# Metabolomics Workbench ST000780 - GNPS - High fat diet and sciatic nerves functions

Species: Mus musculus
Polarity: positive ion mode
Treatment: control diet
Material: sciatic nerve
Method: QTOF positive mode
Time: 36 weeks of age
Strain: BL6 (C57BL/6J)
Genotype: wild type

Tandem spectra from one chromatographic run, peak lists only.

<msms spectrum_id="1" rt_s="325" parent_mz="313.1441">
<mzs>313.1416 296.2361 295.2265 278.2132 205.0884 149.0236 119.0931 118.0985 118.0847 100.1115 91.0568 65.0418 59.0624 57.0700</mzs>
<intensities>18 21 6 6 30 100 11 4 4 5 63 13 13 4</intensities>
</msms>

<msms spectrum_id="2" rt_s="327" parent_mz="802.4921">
<mzs>608.4628 590.4545 184.0730</mzs>
<intensities>100 5 11</intensities>
</msms>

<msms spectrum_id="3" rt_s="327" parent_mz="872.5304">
<mzs>872.5305 687.6221 678.5041 184.0731</mzs>
<intensities>25 3 100 17</intensities>
</msms>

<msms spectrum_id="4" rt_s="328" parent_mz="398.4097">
<mzs>398.4104 340.3584 149.0227 100.1096 59.0628</mzs>
<intensities>34 27 6 4 100</intensities>
</msms>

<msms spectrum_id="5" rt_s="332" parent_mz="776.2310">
<mzs>776.2306 741.1929 519.1363 503.1064 445.1198 429.0880 415.0340 371.1009 355.0695 341.0180 297.0824 281.0506 267.0002 223.0641</mzs>
<intensities>100 17 6 16 26 24 3 45 49 17 7 20 8 7</intensities>
</msms>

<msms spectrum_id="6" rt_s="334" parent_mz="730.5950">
<mzs>730.5930 712.6016 654.5260 550.5526 549.5393 532.5286 492.4754 339.2853 266.2792 265.2700 264.2693 185.0768 184.0737 59.0627</mzs>
<intensities>100 42 8 10 3 5 4 6 3 5 10 4 11 4</intensities>
</msms>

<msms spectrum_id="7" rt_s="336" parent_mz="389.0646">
<mzs>389.0652 371.0547 195.0366 134.9784 116.9684</mzs>
<intensities>6 18 100 4 28</intensities>
</msms>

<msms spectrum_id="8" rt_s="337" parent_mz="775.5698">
<mzs>775.5706 766.9697 590.5206 589.5383 589.5078 339.2874 184.0740</mzs>
<intensities>69 3 100 4 4 4 17</intensities>
</msms>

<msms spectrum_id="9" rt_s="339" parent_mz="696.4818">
<mzs>696.4836 679.4546 581.5363 545.3832 133.0650 119.0863</mzs>
<intensities>46 100 6 6 4 15</intensities>
</msms>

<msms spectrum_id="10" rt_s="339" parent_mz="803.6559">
<mzs>803.6547 786.5358 744.4724 706.5851 704.5179 688.6273 609.4677 527.4973 509.4915 389.3814 371.0591 285.2385 253.0909 184.0744</mzs>
<intensities>100 2 2 1 21 3 17 4 4 1 2 2 2 23</intensities>
</msms>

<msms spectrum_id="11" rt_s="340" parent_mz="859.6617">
<mzs>859.6620 856.7858 842.4740 783.6608 779.6356 760.5640 674.5313 625.5203 599.5092 577.5539 577.5180 413.2525 283.0180 184.0736</mzs>
<intensities>100 1 1 2 2 2 3 11 4 1 21 1 20 11</intensities>
</msms>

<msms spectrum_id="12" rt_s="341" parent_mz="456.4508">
<mzs>456.4512 439.3944 439.3293 439.2701 368.2998 292.0344 262.2269 232.9876 169.0892 167.0354 109.1041 59.0633</mzs>
<intensities>100 8 8 8 37 4 6 14 3 5 4 88</intensities>
</msms>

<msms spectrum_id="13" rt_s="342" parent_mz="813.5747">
<mzs>755.5379 754.5352 628.5342 627.5295 536.5087 184.0729</mzs>
<intensities>37 4 100 13 4 18</intensities>
</msms>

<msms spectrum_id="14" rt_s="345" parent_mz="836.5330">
<mzs>836.5268 738.6184 695.5005 651.5319</mzs>
<intensities>100 3 72 83</intensities>
</msms>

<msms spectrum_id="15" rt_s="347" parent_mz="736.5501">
<mzs>734.2358 678.5012 637.3442 637.3163 595.5340 595.4767 577.5195 551.5020 313.2724 262.2564 247.2430 186.0755 185.0784 184.0730</mzs>
<intensities>10 41 46 6 82 45 19 9 8 17 8 9 36 100</intensities>
</msms>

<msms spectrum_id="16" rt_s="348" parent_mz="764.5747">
<mzs>623.4940 579.5248 578.5193 577.5198 184.0742</mzs>
<intensities>25 100 20 13 6</intensities>
</msms>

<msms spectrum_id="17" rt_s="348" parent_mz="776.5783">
<mzs>776.5692 774.0488 661.6125 650.5139 593.4679 591.5297 577.5179 429.0894 371.0990 355.0722 354.2824 339.2923 184.0735</mzs>
<intensities>100 1 1 1 2 4 30 1 1 2 2 1 12</intensities>
</msms>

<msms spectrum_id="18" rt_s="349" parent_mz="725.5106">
<mzs>725.5040 707.5672 707.5264 599.5050 563.5316 545.5100 527.5057 313.2697 269.2265 263.2536 262.2495 195.0353 116.9687 59.0628</mzs>
<intensities>100 39 9 55 7 22 7 9 6 11 7 65 7 5</intensities>
</msms>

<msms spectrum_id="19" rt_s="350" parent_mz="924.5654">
<mzs>924.5645 730.5355 184.0730</mzs>
<intensities>27 100 11</intensities>
</msms>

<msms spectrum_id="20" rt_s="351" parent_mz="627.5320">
<mzs>627.5303 609.4637 497.4122 420.3814 378.3723 341.3044 149.0737</mzs>
<intensities>100 23 46 7 2 17 3</intensities>
</msms>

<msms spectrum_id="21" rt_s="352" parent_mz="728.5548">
<mzs>728.5538 308.2947 184.0734</mzs>
<intensities>70 100 11</intensities>
</msms>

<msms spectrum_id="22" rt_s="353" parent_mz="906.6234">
<mzs>889.5698 629.5386 628.5369 627.5327 342.3092 341.3050</mzs>
<intensities>19 100 36 23 4 3</intensities>
</msms>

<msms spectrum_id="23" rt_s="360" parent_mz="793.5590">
<mzs>793.5552 776.5377 735.5685 652.5372 651.5312 608.5428 606.5452 604.5364 603.5536 603.5248 577.5166 185.0759 184.0726</mzs>
<intensities>100 2 1 7 1 1 1 17 1 1 2 2 16</intensities>
</msms>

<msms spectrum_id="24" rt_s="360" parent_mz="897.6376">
<mzs>703.5730 184.0738</mzs>
<intensities>100 20</intensities>
</msms>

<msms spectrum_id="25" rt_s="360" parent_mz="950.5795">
<mzs>950.5826 756.5514 184.0739</mzs>
<intensities>27 100 11</intensities>
</msms>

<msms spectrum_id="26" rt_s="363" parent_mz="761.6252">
<mzs>703.5740 620.5322 185.0773 184.0739</mzs>
<intensities>100 3 3 49</intensities>
</msms>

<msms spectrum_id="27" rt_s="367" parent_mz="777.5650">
<mzs>636.5059 592.5367 591.5320</mzs>
<intensities>4 100 12</intensities>
</msms>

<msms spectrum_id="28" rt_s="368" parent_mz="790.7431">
<mzs>649.5158 605.5415 604.5350 603.5322 591.5341 404.3880 369.3517 184.0733</mzs>
<intensities>12 100 14 12 3 29 89 9</intensities>
</msms>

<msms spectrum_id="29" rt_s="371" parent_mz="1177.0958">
<mzs>790.7400 404.3886 386.3789 369.3517</mzs>
<intensities>44 100 4 97</intensities>
</msms>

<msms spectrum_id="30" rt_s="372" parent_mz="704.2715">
<mzs>686.5689 282.2803 185.0769 184.0738</mzs>
<intensities>3 9 15 100</intensities>
</msms>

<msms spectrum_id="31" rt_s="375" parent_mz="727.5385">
<mzs>709.5774 668.5017 601.5210 601.4988 586.4854 547.5389 547.5145 544.5008 522.5214 389.2633 339.2871 265.2729 264.2681 184.0736</mzs>
<intensities>85 100 12 18 22 8 25 49 11 8 9 13 18 8</intensities>
</msms>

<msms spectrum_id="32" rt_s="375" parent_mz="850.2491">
<mzs>850.2451 815.2121 577.1270 519.1399 503.1089 445.1209 429.0887 371.1012 355.0699 341.0204 297.0847 281.0532 266.9994 223.0635</mzs>
<intensities>100 13 2 3 4 17 14 26 36 9 3 8 4 3</intensities>
</msms>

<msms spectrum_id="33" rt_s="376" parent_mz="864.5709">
<mzs>806.5679 679.5645 184.0738</mzs>
<intensities>100 5 12</intensities>
</msms>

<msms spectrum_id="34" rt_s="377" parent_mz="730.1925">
<mzs>185.0776 184.0739</mzs>
<intensities>6 100</intensities>
</msms>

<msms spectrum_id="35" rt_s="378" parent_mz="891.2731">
<mzs>891.2753 833.5900 832.5780 811.6754 793.6610 792.6647 791.6559 790.6476 706.5871 705.5810 629.6019 614.5544 613.5536 606.5537</mzs>
<intensities>100 39 16 21 51 39 58 10 54 14 17 32 11 12</intensities>
</msms>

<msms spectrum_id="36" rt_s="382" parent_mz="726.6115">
<mzs>708.5739 564.5342 546.5225 530.5279 528.5131 516.5140 280.2639 262.2536 250.2533</mzs>
<intensities>100 9 62 4 21 3 6 38 4</intensities>
</msms>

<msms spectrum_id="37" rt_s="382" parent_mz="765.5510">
<mzs>624.5049 623.5031</mzs>
<intensities>100 11</intensities>
</msms>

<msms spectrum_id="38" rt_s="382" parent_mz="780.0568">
<mzs>760.5786 759.5774 759.5557 758.5726 733.5392 732.5391 721.5575 721.4839 597.5114 597.4772 579.5447 575.5105 185.0809 184.0735</mzs>
<intensities>56 86 27 66 26 11 13 41 9 19 11 13 12 100</intensities>
</msms>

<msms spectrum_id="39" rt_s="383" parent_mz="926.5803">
<mzs>926.5821 732.5524 184.0737</mzs>
<intensities>26 100 11</intensities>
</msms>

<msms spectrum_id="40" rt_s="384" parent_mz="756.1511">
<mzs>754.5102 738.5784 735.5640 734.5506 733.5784 733.5392 732.5492 728.5249 706.5312 697.4614 696.4549 695.4633 573.4723 184.0731</mzs>
<intensities>5 6 6 4 6 6 12 6 4 10 17 5 6 100</intensities>
</msms>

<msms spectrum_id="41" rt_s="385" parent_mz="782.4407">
<mzs>780.0618 526.3292 496.3398 185.1686 184.9636 184.8514 184.0739 125.0005 86.0979</mzs>
<intensities>19 3 7 4 8 4 100 10 4</intensities>
</msms>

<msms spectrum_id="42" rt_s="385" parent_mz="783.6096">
<mzs>781.0604 185.0761 184.0735 125.0001 86.0980</mzs>
<intensities>14 39 100 8 3</intensities>
</msms>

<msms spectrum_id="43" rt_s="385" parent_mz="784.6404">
<mzs>782.0579 186.0781 185.0765 184.0735 124.9998</mzs>
<intensities>7 16 41 100 4</intensities>
</msms>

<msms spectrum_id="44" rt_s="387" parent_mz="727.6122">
<mzs>709.5803 565.5372 547.5273 546.5239 529.5176 263.2570 262.2534</mzs>
<intensities>100 5 39 7 11 15 21</intensities>
</msms>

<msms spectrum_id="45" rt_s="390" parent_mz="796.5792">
<mzs>796.5792 779.5469 778.6533 737.4677 737.4507 655.5573 653.5471 627.5280 626.5261 617.5332 617.5065 580.5347 337.2706 184.0740</mzs>
<intensities>100 1 3 1 2 10 10 2 2 1 2 1 1 11</intensities>
</msms>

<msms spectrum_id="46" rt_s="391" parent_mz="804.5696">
<mzs>804.5623 783.5702 782.5700 746.5645 745.4784 621.4813 619.5638 605.5488 184.0729</mzs>
<intensities>100 2 3 16 9 9 6 57 8</intensities>
</msms>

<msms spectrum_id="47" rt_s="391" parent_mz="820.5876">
<mzs>820.5845 802.6257 762.5887 733.5461 728.5598 721.5688 679.5381 635.5889 634.5786 633.5688 631.5662 480.3073 339.2904 184.0740</mzs>
<intensities>100 1 5 1 2 1 1 1 1 1 3 12 14 20</intensities>
</msms>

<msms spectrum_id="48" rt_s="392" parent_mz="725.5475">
<mzs>707.5197 584.5113 583.5093 463.3024 461.2845 389.2633 388.2611 387.2475 386.2448 340.2929 339.2893 338.2768 337.2724 336.2619</mzs>
<intensities>8 100 10 6 5 29 32 40 41 84 94 70 69 7</intensities>
</msms>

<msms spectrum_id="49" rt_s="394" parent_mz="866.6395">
<mzs>808.5830 767.5394 681.5796 184.0726</mzs>
<intensities>100 3 64 12</intensities>
</msms>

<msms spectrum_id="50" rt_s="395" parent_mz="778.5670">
<mzs>778.5716 760.6069 720.5536 637.5178 616.5707 606.5482 605.5516 598.5533 593.5417 580.5425 262.2541 184.0737</mzs>
<intensities>100 12 23 27 1 1 5 6 1 2 4 19</intensities>
</msms>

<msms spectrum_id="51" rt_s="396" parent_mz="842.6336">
<mzs>784.5840 657.5803 184.0740</mzs>
<intensities>100 36 13</intensities>
</msms>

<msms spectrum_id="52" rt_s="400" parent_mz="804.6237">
<mzs>746.5677 619.5652 605.5482 184.0738</mzs>
<intensities>100 61 7 16</intensities>
</msms>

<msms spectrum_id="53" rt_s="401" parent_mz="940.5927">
<mzs>940.5945 906.6302 826.6744 808.6635 746.5679 184.0739</mzs>
<intensities>30 5 6 10 100 10</intensities>
</msms>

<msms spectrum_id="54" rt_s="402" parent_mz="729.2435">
<mzs>711.5973 710.6025 567.5562 567.5168 566.5731 566.5457 550.5425 549.5405 548.5384 500.4379 282.2824 265.2765 264.2684 184.0739</mzs>
<intensities>29 5 65 10 10 17 5 41 27 5 9 7 22 100</intensities>
</msms>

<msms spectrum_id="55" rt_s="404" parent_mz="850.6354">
<mzs>850.6353 792.5869 184.0734</mzs>
<intensities>26 100 15</intensities>
</msms>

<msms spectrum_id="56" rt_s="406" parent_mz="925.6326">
<mzs>908.6545 891.6377 811.6821 810.6704 793.6711 792.6678 731.6068 649.6328 631.6192 630.6187 613.6078 264.2686</mzs>
<intensities>5 72 35 4 100 4 4 4 16 4 5 3</intensities>
</msms>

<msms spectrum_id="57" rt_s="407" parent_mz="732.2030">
<mzs>591.5264 185.0764 184.0733</mzs>
<intensities>3 8 100</intensities>
</msms>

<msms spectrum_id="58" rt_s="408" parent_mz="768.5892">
<mzs>768.5838 760.5822 627.5312 184.0734</mzs>
<intensities>94 100 34 36</intensities>
</msms>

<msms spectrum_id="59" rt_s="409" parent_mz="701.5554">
<mzs>683.5134 560.5110 391.2799 390.2769 389.2639 388.2599 340.2934 339.2887 338.2767 337.2736 314.2769 313.2733 312.2613 311.2585</mzs>
<intensities>12 96 52 48 22 19 15 15 19 19 40 41 88 100</intensities>
</msms>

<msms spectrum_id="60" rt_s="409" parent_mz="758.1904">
<mzs>736.5727 339.2875 185.0752 184.0730</mzs>
<intensities>4 3 6 100</intensities>
</msms>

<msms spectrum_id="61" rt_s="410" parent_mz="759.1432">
<mzs>757.5579 756.5579 756.5212 734.5612 339.2880 185.0748 184.0728 125.0020</mzs>
<intensities>6 9 3 5 3 14 100 3</intensities>
</msms>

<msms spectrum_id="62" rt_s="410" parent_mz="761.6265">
<mzs>759.1443 578.5187 497.3405 496.3374 185.0750 184.9625 184.8514 184.0728 124.9999 86.0979</mzs>
<intensities>20 3 5 4 38 6 6 100 11 5</intensities>
</msms>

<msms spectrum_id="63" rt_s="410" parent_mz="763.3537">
<mzs>761.5779 761.1386 187.0806 186.0778 185.0766 184.0735 125.0005</mzs>
<intensities>3 4 3 29 42 100 4</intensities>
</msms>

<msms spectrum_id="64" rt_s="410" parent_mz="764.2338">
<mzs>760.5942 187.0804 186.0784 185.0760 184.0734 124.9997</mzs>
<intensities>6 7 39 42 100 4</intensities>
</msms>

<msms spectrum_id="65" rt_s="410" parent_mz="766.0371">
<mzs>760.5866 625.5455 625.5092 577.5010 504.3382 330.2817 188.0806 187.0808 186.0790 185.0811 184.0747 126.0042 86.0982</mzs>
<intensities>20 35 91 13 4 15 5 29 73 69 100 4 7</intensities>
</msms>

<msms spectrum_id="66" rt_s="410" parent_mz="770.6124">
<mzs>770.6033 763.5923 762.5886 761.5852 760.5829 752.6005 629.5414 590.5492 574.5515 572.5384 560.5336 262.2531 185.0763 184.0734</mzs>
<intensities>80 34 88 100 45 85 10 36 4 31 6 18 8 44</intensities>
</msms>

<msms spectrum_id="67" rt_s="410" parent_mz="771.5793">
<mzs>762.5905 761.5886 760.5803 753.6038 723.4902 599.4995 591.5513 590.5474 573.5396 572.5399 561.5390 263.2555 262.2526 184.0728</mzs>
<intensities>6 10 68 100 11 7 34 5 28 6 5 8 11 26</intensities>
</msms>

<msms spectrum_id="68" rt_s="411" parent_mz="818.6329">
<mzs>760.5822 677.5457 184.0733</mzs>
<intensities>100 4 17</intensities>
</msms>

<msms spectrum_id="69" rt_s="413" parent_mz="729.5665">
<mzs>711.5936 567.5522 549.5424 548.5386 533.5471 531.5314 530.5272 282.2789 265.2723 264.2688</mzs>
<intensities>100 8 49 10 3 15 3 3 20 25</intensities>
</msms>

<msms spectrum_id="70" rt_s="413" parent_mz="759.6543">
<mzs>741.6069 605.5506 579.5563 561.5412 186.0779 185.0773 184.0735</mzs>
<intensities>12 3 4 3 3 13 100</intensities>
</msms>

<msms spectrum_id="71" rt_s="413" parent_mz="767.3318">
<mzs>761.5911 760.5947 627.5122 626.5652 626.5179 625.5111 578.5240 505.3375 504.3409 479.3336 478.3403 340.2987 185.0756 184.0727</mzs>
<intensities>15 29 6 9 100 19 6 7 10 6 5 7 11 36</intensities>
</msms>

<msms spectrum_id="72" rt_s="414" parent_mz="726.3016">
<mzs>724.2087 708.5309 585.5224 462.2980 390.2772 388.2609 339.2888 337.2743 308.2953 303.2688 290.2847 265.2531</mzs>
<intensities>4 9 67 18 19 81 100 36 4 3 5 4</intensities>
</msms>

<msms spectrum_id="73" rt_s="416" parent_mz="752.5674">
<mzs>734.5362 611.5342 610.5235 486.2868 485.2849 392.2818 391.2789 390.2750 363.2791 362.2765 361.2726</mzs>
<intensities>4 100 4 3 3 12 22 15 22 37 21</intensities>
</msms>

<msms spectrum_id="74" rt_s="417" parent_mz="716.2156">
<mzs>698.5444 601.5259 577.5200 575.5042 340.2989 339.2919 327.2690 184.0731</mzs>
<intensities>10 6 5 100 6 4 4 21</intensities>
</msms>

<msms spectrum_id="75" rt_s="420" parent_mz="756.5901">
<mzs>756.5968 738.6136 615.5328 604.5334 594.5734 576.5599 575.5582 574.5548 558.5513 557.5455 264.2593 263.2561 262.2526 184.0733</mzs>
<intensities>100 79 6 3 4 25 9 4 7 3 4 12 11 17</intensities>
</msms>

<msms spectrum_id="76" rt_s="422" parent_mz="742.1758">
<mzs>724.6365 724.5956 627.5411 627.5152 601.5406 601.5063 586.5227 562.5510 341.3030 339.2855 325.2711 278.2885 264.2695 184.0744</mzs>
<intensities>28 99 79 31 78 100 20 54 23 42 50 44 70 27</intensities>
</msms>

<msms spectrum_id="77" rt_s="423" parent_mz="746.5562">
<mzs>746.5562 605.5373 604.5366 603.5332 184.0733</mzs>
<intensities>37 100 25 17 4</intensities>
</msms>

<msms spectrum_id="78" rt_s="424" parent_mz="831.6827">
<mzs>831.6885 813.6652 786.5878 744.5544 651.6394 646.5888 633.6358 603.5319 467.3615 184.0734</mzs>
<intensities>100 5 1 27 1 2 2 35 5 23</intensities>
</msms>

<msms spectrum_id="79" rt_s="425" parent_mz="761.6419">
<mzs>759.1442 185.0764 184.0737 125.0007</mzs>
<intensities>13 42 100 7</intensities>
</msms>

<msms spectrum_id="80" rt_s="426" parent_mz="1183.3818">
<mzs>1183.3848 1178.0490 1177.7114 1173.7693 1173.2625 1120.6942 1120.3617 1087.6747 1050.1886 993.6474 937.1057 786.5907 760.5818 289.1504</mzs>
<intensities>100 12 14 9 14 41 41 9 14 14 15 13 10 12</intensities>
</msms>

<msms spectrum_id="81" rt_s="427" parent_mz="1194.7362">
<mzs>1189.0616 1184.0555 1183.7207 1183.3857 1178.0431 1177.7090 1173.2598 1120.6946 1120.3604 1087.3374 1050.1914 993.6493 937.1075 289.1508</mzs>
<intensities>10 10 76 100 10 14 13 40 38 9 11 9 10 11</intensities>
</msms>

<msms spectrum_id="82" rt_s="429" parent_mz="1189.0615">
<mzs>1189.0508 1184.0563 1183.7203 1183.3837 1178.0442 1177.7147 1173.2605 1123.7227 1120.6959 1120.3619 1087.6685 1050.1951 937.1102 289.1502</mzs>
<intensities>8 7 100 85 9 8 10 7 33 26 8 9 9 9</intensities>
</msms>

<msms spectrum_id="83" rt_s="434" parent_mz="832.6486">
<mzs>832.6459 774.5983 647.5936 184.0731</mzs>
<intensities>28 100 14 14</intensities>
</msms>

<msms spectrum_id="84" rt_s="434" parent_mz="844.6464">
<mzs>786.5985 659.5961 184.0729</mzs>
<intensities>71 100 10</intensities>
</msms>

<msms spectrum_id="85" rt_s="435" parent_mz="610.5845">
<mzs>610.5831 593.5103 592.5619 575.4902 574.5532 562.5585 339.2815 338.2766 337.2730 313.2662 312.2599 311.2584 264.2682 59.0628</mzs>
<intensities>56 12 100 68 25 8 12 14 6 9 15 9 37 15</intensities>
</msms>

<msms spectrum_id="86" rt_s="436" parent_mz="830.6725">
<mzs>830.6794 772.6106 771.6171 770.4903 754.6209 668.6493 650.6420 645.5823 632.6306 574.5472 264.2675 185.0773 184.0735 59.0627</mzs>
<intensities>100 33 3 1 3 3 4 1 2 1 1 2 11 1</intensities>
</msms>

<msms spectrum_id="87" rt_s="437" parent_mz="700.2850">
<mzs>559.5241 559.4934 390.2794 390.2660 364.2614 313.2729 311.2545</mzs>
<intensities>100 11 89 70 72 12 33</intensities>
</msms>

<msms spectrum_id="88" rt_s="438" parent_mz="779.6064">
<mzs>761.5586 638.5577 637.5534 513.3138 512.3126 391.2810 390.3059 389.3052 387.2803 386.2777</mzs>
<intensities>6 48 4 6 5 31 100 69 3 3</intensities>
</msms>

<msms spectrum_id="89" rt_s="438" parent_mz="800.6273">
<mzs>800.6154 782.6363 757.5114 740.4877 621.5456 620.5872 603.5338 602.5765 601.5780 341.3054 339.2881 265.2698 264.2690 184.0728</mzs>
<intensities>100 31 3 8 7 9 22 7 3 3 16 2 3 16</intensities>
</msms>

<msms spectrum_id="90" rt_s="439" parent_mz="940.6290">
<mzs>940.6263 746.6039 184.0739</mzs>
<intensities>24 100 11</intensities>
</msms>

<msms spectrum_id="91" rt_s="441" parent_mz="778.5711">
<mzs>778.5685 760.5613 637.5515 512.3103 390.2765 389.3042 387.2845</mzs>
<intensities>100 3 45 6 33 73 3</intensities>
</msms>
